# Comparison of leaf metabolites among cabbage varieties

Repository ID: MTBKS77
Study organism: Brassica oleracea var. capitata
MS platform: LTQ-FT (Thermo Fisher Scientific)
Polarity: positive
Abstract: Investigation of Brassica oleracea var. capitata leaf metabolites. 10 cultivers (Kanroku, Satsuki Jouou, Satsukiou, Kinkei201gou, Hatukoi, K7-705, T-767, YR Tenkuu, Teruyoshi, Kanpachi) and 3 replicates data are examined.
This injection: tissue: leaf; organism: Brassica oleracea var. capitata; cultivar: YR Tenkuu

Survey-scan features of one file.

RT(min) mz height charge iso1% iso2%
46.45 1121.731 1.2e4 - - -
46.45 810.957 9.4e3 - - -
46.48 640.285 9.3e3 - - -
46.51 609.238 9.5e3 - - -
46.54 1133.742 2.2e4 - - -
46.54 818.413 2.0e4 - - -
46.54 482.324 1.7e4 - - -
46.54 811.903 9.8e3 - - -
46.57 1119.659 1.6e4 - - -
46.57 707.464 9.9e3 - - -
46.57 810.343 6.9e3 - - -
46.57 554.156 6.7e3 - - -
46.61 628.170 6.1e3 - - -
46.64 327.271 2.6e4 - - -
46.64 397.383 1.4e4 - - -
46.67 382.029 3.0e4 - - -
46.67 309.997 2.5e4 - - -
46.67 818.914 1.5e4 - - -
46.67 641.270 1.4e4 - - -
46.67 812.418 1.2e4 - - -
46.67 727.348 1.1e4 - - -
46.70 376.022 1.7e4 - - -
46.70 1101.634 1.3e4 - - -
46.73 740.524 9.2e3 - - -
46.76 266.232 2.2e4 - - -
46.76 253.086 1.1e4 - - -
46.76 810.939 9.4e3 - - -
46.76 311.995 8.8e3 - - -
46.76 959.649 7.1e3 - - -
46.79 1125.611 1.5e4 - - -
46.79 540.622 9.1e3 - - -
46.79 776.233 6.1e3 - - -
46.85 308.000 3.3e4 - - -
46.85 345.282 1.5e4 - - -
46.85 379.044 1.1e4 - - -
46.85 612.289 1.0e4 - - -
46.85 338.341 8.8e3 - - -
46.85 643.587 8.5e3 - - -
46.85 469.339 4.9e3 - - -
46.88 266.232 2.2e4 - - -
46.88 1139.617 7.6e3 - - -
46.88 381.027 6.1e3 - - -
46.91 309.997 2.3e4 - - -
46.91 235.165 1.3e4 - - -
46.91 284.294 1.2e4 - - -
46.91 249.206 1.2e4 - - -
46.91 810.454 8.8e3 - - -
46.91 1118.763 8.6e3 - - -
46.94 237.187 8.0e3 - - -
46.98 327.271 2.5e4 - - -
46.98 610.273 1.6e4 - - -
46.98 756.539 7.3e3 - - -
46.98 376.051 6.3e3 - - -
47.01 1140.699 7.1e3 - - -
47.04 810.939 1.2e4 - - -
47.10 554.186 6.4e3 - - -
47.13 1121.729 1.0e4 - - -
47.16 1102.617 1.0e4 - - -
47.16 1119.766 9.9e3 - - -
47.19 266.232 2.2e4 - - -
47.19 223.543 1.0e4 - - -
47.19 378.048 6.8e3 - - -
47.25 345.281 1.2e4 - - -
47.28 630.191 9.7e3 - - -
47.28 811.877 7.0e3 - - -
47.31 551.853 1.3e4 - - -
47.34 327.271 2.3e4 - - -
47.34 1140.575 8.3e3 - - -
47.37 1142.660 1.6e4 - - -
47.37 1101.615 1.5e4 - - -
47.37 391.284 1.0e4 - - -
47.37 694.451 1.0e4 - - -
47.37 377.047 9.6e3 - - -
47.37 811.902 9.3e3 - - -
47.40 380.037 2.2e4 - - -
47.40 537.149 1.8e4 - - -
47.40 727.394 8.1e3 - - -
47.43 541.281 3.0e4 - - -
47.46 376.021 1.7e4 - - -
47.49 377.032 1.9e4 - - -
47.49 1104.706 1.1e4 - - -
47.51 1125.724 1.3e4 - - -
47.51 381.026 7.9e3 - - -
47.55 327.271 2.8e4 - - -
47.57 309.997 2.6e4 - - -
47.57 235.165 1.8e4 - - -
47.57 641.270 1.5e4 - - -
47.57 551.852 1.5e4 - - -
47.57 554.157 7.5e3 - - -
47.60 1495.764 2.1e4 - - -
47.60 981.974 1.1e4 - - -
47.60 1140.702 7.8e3 - - -
47.63 727.348 1.4e4 - - -
47.63 540.593 9.7e3 3 84 -
47.63 378.049 8.7e3 - - -
47.63 551.330 7.3e3 - - -
47.63 540.630 6.0e3 - - -
47.66 495.114 2.4e4 - - -
47.66 345.281 1.4e4 - - -
47.66 381.042 6.8e3 - - -
47.69 363.171 1.1e4 - - -
47.72 524.371 2.2e4 - - -
47.72 376.021 1.5e4 - - -
47.72 1140.587 7.9e3 - - -
47.74 540.605 1.7e4 - - -
47.74 1119.653 1.3e4 - - -
47.74 715.509 1.2e4 - - -
47.74 249.206 1.2e4 - - -
47.74 628.170 8.2e3 - - -
47.74 311.995 7.9e3 - - -
47.78 235.165 1.8e4 - - -
47.81 310.310 2.4e4 - - -
47.81 266.232 2.3e4 - - -
47.81 818.914 1.6e4 - - -
47.81 223.544 5.6e3 - - -
47.84 327.271 3.2e4 - - -
47.84 469.353 2.8e4 - - -
47.84 309.997 2.7e4 - - -
47.84 714.507 2.6e4 1 50 -
47.84 551.853 1.9e4 - - -
47.86 236.182 3.2e4 - - -
47.86 610.273 1.4e4 - - -
47.86 469.337 5.9e3 - - -
47.89 310.310 2.0e4 - - -
47.89 249.206 1.2e4 - - -
47.89 1118.792 7.0e3 - - -
47.92 1119.767 7.1e3 - - -
47.92 810.956 7.0e3 - - -
47.95 694.453 9.1e3 - - -
47.98 380.039 2.1e4 - - -
48.01 1043.655 1.0e4 - - -
48.01 811.900 6.3e3 - - -
48.04 382.038 7.2e3 - - -
48.04 378.048 6.3e3 - - -
48.04 327.264 5.7e3 - - -
48.07 309.997 2.5e4 - - -
48.07 693.421 1.3e4 - - -
48.07 554.160 6.6e3 - - -
48.10 377.048 1.4e4 - - -
48.10 378.018 1.3e4 - - -
48.13 376.022 1.5e4 - - -
48.13 760.593 8.6e3 - - -
48.16 810.454 8.6e3 - - -
48.16 1118.763 7.0e3 - - -
48.19 726.344 3.7e4 - - -
48.22 1107.674 9.2e3 - - -
48.22 1125.760 9.0e3 - - -
48.25 541.281 3.2e4 - - -
48.25 376.021 1.8e4 - - -
48.25 266.232 1.8e4 - - -
48.25 345.282 1.6e4 - - -
48.25 703.214 1.2e4 - - -
48.25 311.995 1.1e4 - - -
48.25 608.267 9.5e3 - - -
48.28 308.000 3.1e4 - - -
48.28 309.997 3.0e4 - - -
48.28 898.632 1.3e4 - - -
48.28 235.185 1.1e4 - - -
48.31 382.029 3.4e4 - - -
48.34 363.171 1.2e4 - - -
48.37 628.171 8.9e3 - - -
48.43 716.583 3.2e4 - - -
48.43 327.271 2.9e4 - - -
48.43 266.232 1.7e4 - - -
48.43 1123.794 1.0e4 - - -
48.46 716.553 3.2e4 - - -
48.46 630.191 1.5e4 - - -
48.46 519.138 1.1e4 - - -
48.50 555.175 3.1e4 - - -
48.50 1168.698 1.7e4 - - -
48.50 378.049 8.9e3 - - -
48.50 1044.654 7.3e3 - - -
48.53 717.537 2.1e4 1 41 -
48.53 810.955 6.4e3 - - -
48.53 1119.795 5.4e3 - - -
48.56 235.165 2.2e4 - - -
48.56 716.597 2.0e4 1 53 -
48.56 663.454 1.7e4 - - -
48.56 592.405 9.7e3 - - -
48.62 495.114 2.8e4 - - -
48.62 378.018 1.7e4 - - -
48.62 1139.731 8.4e3 - - -
48.62 728.328 5.0e3 - - -
48.62 1123.505 4.8e3 - - -
48.65 308.000 3.4e4 - - -
48.65 1324.841 2.9e4 1 78 -
48.65 738.549 2.9e4 - - -
48.65 376.021 1.9e4 - - -
48.65 1121.732 1.3e4 - - -
48.65 898.632 1.3e4 - - -
48.65 726.300 1.3e4 - - -
48.65 1126.769 5.9e3 - - -
48.68 1432.127 2.9e4 1 86 -
48.68 726.409 7.2e3 - - -
48.68 540.595 6.3e3 - - -
48.71 1125.724 1.2e4 - - -
48.71 377.048 1.1e4 - - -
48.74 1169.199 1.5e4 - - -
48.74 810.341 5.7e3 - - -
48.77 308.000 2.9e4 - - -
